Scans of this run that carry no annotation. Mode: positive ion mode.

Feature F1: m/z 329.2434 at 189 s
(98.9859,100)
(174.9939,21)
(176.9846,3)
(176.9930,11)
(250.9987,7)
(252.9969,32)
(329.2450,82)

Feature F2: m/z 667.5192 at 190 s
(309.2108,29)
(323.2231,17)
(383.2555,8)
(607.4956,3)
(607.5263,8)
(667.5145,100)

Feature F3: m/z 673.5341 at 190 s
(329.2431,100)
(367.2736,14)
(613.4186,3)
(613.5121,36)
(673.5259,79)

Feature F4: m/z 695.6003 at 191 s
(329.2472,7)
(351.3102,100)
(580.5372,2)
(635.4781,19)
(695.5972,29)

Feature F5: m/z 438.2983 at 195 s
(113.0000,5)
(169.0262,39)
(421.2722,100)
(438.2987,35)

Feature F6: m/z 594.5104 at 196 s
(405.3747,11)
(477.3773,17)
(477.3910,4)
(559.4752,100)
(576.4684,4)
(577.4774,50)
(577.4925,41)
(594.5146,27)

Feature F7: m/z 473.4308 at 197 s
(88.1091,3)
(88.1146,13)
(413.2635,100)
(473.4339,36)

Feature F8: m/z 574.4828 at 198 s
(104.1061,6)
(277.2115,5)
(277.2218,18)
(279.2329,13)
(373.3051,12)
(515.2900,14)
(515.3063,7)
(515.3157,31)
(557.4684,100)
(574.4860,67)

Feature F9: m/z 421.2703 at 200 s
(113.0050,15)
(169.0270,60)
(198.9577,7)
(212.8925,2)
(256.9289,5)
(256.9994,22)
(298.8989,5)
(298.9868,2)
(300.9959,7)
(316.9553,15)
(338.9646,8)
(338.9812,2)
(421.2719,100)

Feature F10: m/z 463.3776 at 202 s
(73.0797,4)
(427.3474,25)
(445.3440,15)
(445.3565,5)
(463.3714,100)

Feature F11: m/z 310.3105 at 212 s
(135.1198,2)
(227.1771,10)
(293.1714,14)
(310.3089,100)

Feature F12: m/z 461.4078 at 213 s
(388.3317,12)
(461.4082,100)

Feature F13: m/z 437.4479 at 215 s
(88.1170,16)
(149.0277,35)
(150.0219,10)
(167.0366,10)
(256.9600,32)
(350.3350,17)
(392.2793,32)
(437.4443,100)

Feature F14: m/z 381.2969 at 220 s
(98.9753,5)
(112.9226,4)
(154.9340,19)
(172.9443,22)
(172.9832,1)
(214.9886,27)
(216.9289,5)
(238.9225,4)
(260.9585,17)
(260.9805,11)
(320.9471,6)
(320.9868,10)
(381.2978,100)

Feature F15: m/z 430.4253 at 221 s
(71.0882,5)
(88.1087,3)
(88.1170,4)
(100.1123,6)
(102.1259,37)
(265.2478,3)
(377.3749,46)
(395.3883,100)

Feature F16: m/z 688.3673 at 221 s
(503.2940,64)
(551.2858,45)
(688.3731,100)

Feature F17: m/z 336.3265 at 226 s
(69.0741,3)
(83.0882,4)
(111.1175,2)
(128.1076,1)
(301.2911,10)
(319.3033,54)
(336.3281,100)

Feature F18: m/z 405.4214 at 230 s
(71.0909,1)
(138.9536,2)
(149.0225,26)
(237.2424,4)
(241.0287,11)
(256.9659,3)
(322.2191,10)
(405.4204,100)

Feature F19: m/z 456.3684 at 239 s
(333.3228,4)
(351.3230,29)
(439.3443,100)
(456.3684,27)

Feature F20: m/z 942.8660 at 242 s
(59.0648,11)
(552.3990,11)
(552.4270,13)
(649.2219,4)
(689.2584,17)
(729.2991,9)
(767.2828,11)
(767.3100,8)
(807.3000,2)
(807.3201,5)
(885.3634,100)
(886.4041,7)
(904.3397,91)
(904.3750,2)
(904.8419,36)
(904.8757,22)
(934.3798,10)
(942.8651,69)

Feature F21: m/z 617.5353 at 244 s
(88.1164,23)
(617.5355,100)

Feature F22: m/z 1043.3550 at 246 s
(983.3326,100)
(983.3738,22)
(1001.3422,4)

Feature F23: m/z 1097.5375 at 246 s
(391.3038,9)
(885.3196,14)
(885.3620,100)
(885.4025,16)
(902.3767,50)
(903.3959,21)

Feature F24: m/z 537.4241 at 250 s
(59.0616,7)
(281.0513,9)
(282.0475,14)
(326.9668,4)
(477.3204,33)
(493.1910,2)
(504.1181,7)
(537.4229,100)

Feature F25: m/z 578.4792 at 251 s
(100.1125,3)
(113.0616,2)
(119.0858,2)
(187.1408,3)
(188.1384,3)
(207.2059,2)
(257.1902,3)
(279.2279,13)
(280.2340,4)
(281.2334,4)
(307.2715,5)
(414.2789,8)
(461.3578,12)
(463.3708,6)
(479.3740,34)
(490.2787,2)
(509.2092,2)
(511.1941,4)
(511.2113,7)
(516.2771,3)
(518.2496,11)
(543.4699,16)
(543.4917,6)
(560.4882,3)
(561.2529,2)
(561.4860,100)

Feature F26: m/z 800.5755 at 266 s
(184.0737,15)
(185.0760,2)
(391.2903,2)
(392.2867,3)
(393.2985,2)
(782.5692,100)
(800.5807,57)

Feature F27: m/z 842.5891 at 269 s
(184.0735,12)
(782.4696,2)
(783.4787,4)
(824.5807,23)
(842.5831,100)

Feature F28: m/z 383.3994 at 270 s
(81.0716,10)
(83.0843,8)
(172.9778,17)
(262.9326,7)
(322.9850,35)
(323.2298,16)
(365.3208,12)
(383.3975,100)

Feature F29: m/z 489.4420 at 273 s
(160.9915,5)
(169.0823,11)
(317.1057,7)
(350.3134,5)
(416.3583,5)
(489.4376,100)

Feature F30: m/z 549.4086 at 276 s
(119.0851,3)
(160.9874,7)
(169.0933,8)
(183.1099,2)
(199.1528,4)
(204.9822,23)
(273.1200,3)
(317.1058,44)
(335.1173,6)
(345.2606,9)
(377.1288,10)
(489.2514,100)
(490.2516,6)
(549.4141,80)

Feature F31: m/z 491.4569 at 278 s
(55.0578,1)
(55.0649,1)
(83.0869,4)
(100.1133,41)
(101.1163,16)
(123.1189,5)
(149.0219,2)
(150.0289,1)
(210.1491,1)
(352.3133,1)
(352.3318,2)
(391.2687,3)
(392.2853,4)
(392.3122,1)
(418.3669,12)
(491.4561,100)

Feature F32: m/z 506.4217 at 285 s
(88.1139,100)
(124.1141,16)
(433.3790,61)
(506.4189,33)

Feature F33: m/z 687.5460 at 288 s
(184.0733,31)
(625.1828,10)
(669.4962,4)
(687.5472,100)

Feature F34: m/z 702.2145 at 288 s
(184.0730,38)
(267.0022,7)
(281.0508,42)
(341.0247,23)
(355.0723,100)
(371.0998,74)
(429.0861,75)
(667.1891,32)
(702.2181,61)

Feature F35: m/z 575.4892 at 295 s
(292.1971,6)
(558.4614,100)
(575.4969,9)

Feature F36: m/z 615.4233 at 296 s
(413.2687,3)
(615.4228,100)

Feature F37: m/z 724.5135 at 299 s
(335.2554,3)
(665.4276,14)
(724.5177,100)

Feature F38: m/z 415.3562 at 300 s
(88.1134,20)
(151.0731,9)
(191.1043,24)
(256.9594,11)
(355.1016,7)
(415.3510,100)

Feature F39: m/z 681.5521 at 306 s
(468.4767,4)
(474.4782,1)
(492.4862,2)
(498.4858,15)
(622.4796,31)
(646.4969,1)
(679.4084,1)
(681.5518,100)

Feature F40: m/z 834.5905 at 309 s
(184.0722,13)
(492.4735,53)
(510.4802,4)
(749.4691,8)
(774.5094,28)
(776.4796,10)
(816.5775,58)
(834.5945,100)

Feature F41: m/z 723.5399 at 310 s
(500.4749,1)
(518.4814,1)
(540.4734,17)
(664.4688,23)
(721.2378,1)
(723.5382,100)

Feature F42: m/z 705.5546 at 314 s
(184.0725,100)
(185.0763,58)
(186.0763,32)
(187.0805,14)
(315.1612,5)
(525.4871,12)
(687.5389,10)
(701.5616,21)
(703.5662,24)

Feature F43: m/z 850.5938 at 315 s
(184.0730,17)
(643.4382,1)
(667.5302,5)
(723.5403,3)
(791.5141,2)
(832.5897,60)
(850.5903,100)

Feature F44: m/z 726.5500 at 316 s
(184.0717,4)
(184.0858,1)
(336.1284,2)
(413.2610,2)
(541.4628,2)
(541.4794,1)
(541.4976,3)
(542.4926,4)
(543.4691,3)
(543.4894,4)
(543.5098,1)
(666.4864,9)
(667.4805,15)
(667.5126,2)
(726.5441,100)

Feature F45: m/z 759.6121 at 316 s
(184.0728,24)
(701.5568,100)

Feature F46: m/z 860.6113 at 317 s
(262.2523,15)
(264.2639,4)
(488.4784,3)
(500.4800,3)
(518.4909,45)
(536.4990,19)
(536.5287,2)
(784.5593,5)
(784.5989,5)
(842.5986,76)
(860.6021,100)

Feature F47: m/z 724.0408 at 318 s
(86.0979,2)
(146.9833,3)
(518.4970,2)
(540.4749,75)
(541.4735,8)
(664.4656,100)
(665.4676,4)
(665.4924,5)
(721.2231,2)
(724.0390,6)

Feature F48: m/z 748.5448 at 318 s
(184.0711,9)
(184.0824,4)
(690.5671,7)
(748.5410,100)

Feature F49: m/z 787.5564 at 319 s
(184.0732,70)
(729.5137,40)
(729.5251,100)

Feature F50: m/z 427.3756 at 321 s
(100.1157,7)
(121.1075,8)
(185.1158,43)
(235.0101,5)
(297.2493,24)
(315.2437,9)
(315.2588,5)
(323.0371,19)
(410.4127,7)
(427.3767,100)

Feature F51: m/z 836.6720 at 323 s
(165.0903,36)
(184.0726,19)
(429.3743,49)
(446.3972,6)
(512.5015,6)
(651.5303,11)
(653.5665,5)
(711.5251,2)
(723.5450,2)
(751.5919,3)
(776.5067,13)
(777.4384,15)
(777.4934,6)
(778.5391,100)
(805.5190,5)
(818.6075,21)
(836.6766,39)

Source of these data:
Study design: Rats selectively bred for low (LCR) or high (HCR) running capacity were sampled at rest or after 10 minutes of exercise. Mitochondria isolated from gastrocnemius muscle were profiled by lipidomics-style LC-MS. The design compares exercise versus rest and the two lines.
Run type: pooled QC
Method: positive mode
Data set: Metabolomics Workbench ST000671 - GNPS - LCR/HCR rat mitochondrial study
Tags: Metabolomics Workbench, ST000671, MS analysis
